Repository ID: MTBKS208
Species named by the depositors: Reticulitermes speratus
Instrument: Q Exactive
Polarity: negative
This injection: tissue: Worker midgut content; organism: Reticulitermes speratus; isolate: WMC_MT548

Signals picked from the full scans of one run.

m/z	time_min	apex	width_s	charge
505.8005	16.11	4.8e4	11	-
336.8584	16.15	3.5e5	8	1
320.8858	16.15	2.7e5	9	-
307.8557	16.15	2.3e5	8	-
278.9022	16.15	1.2e5	9	-
258.9160	16.15	1.1e5	16	-
472.8333	16.15	1.1e5	8	-
388.8736	16.15	9.1e4	16	-
346.8895	16.15	7.8e4	12	-
335.8615	16.15	7.2e4	8	-
404.8463	16.15	6.5e4	8	1
534.8042	16.15	5.7e4	13	-
488.8072	16.15	5.4e4	8	-
342.8767	16.15	5.2e4	11	-
521.7732	16.15	5.1e4	6	-
349.8667	16.15	4.9e4	9	-
334.8639	16.15	4.6e4	9	-
336.8584	16.41	7.2e4	6	-
497.3948	17.13	6.1e4	11	1
319.8888	17.56	7.2e4	1525	-
720.4450	17.62	7.7e4	48	-
585.3399	17.80	2.2e5	12	1
523.3474	17.89	5.9e4	10	1
309.8560	18.00	6.2e4	13	-
366.9042	18.00	5.1e4	8	-
233.9304	18.00	4.8e4	29	-
664.4186	18.17	7.2e4	46	1
411.3222	18.17	4.6e4	12	-
632.3923	18.21	1.5e5	49	1
341.1138	18.38	8.6e4	2569	-
335.8616	18.41	4.8e4	7	-
480.3084	18.59	6.4e4	10	1
346.8897	19.15	4.9e4	10	-
452.3739	19.27	6.8e4	11	1
336.8585	19.43	1.5e5	10	-
307.8558	19.43	1.5e5	9	-
472.8339	19.43	6.8e4	7	1
335.8616	19.43	6.3e4	12	-
278.9023	19.43	5.6e4	30	-
404.8467	19.43	4.5e4	7	-
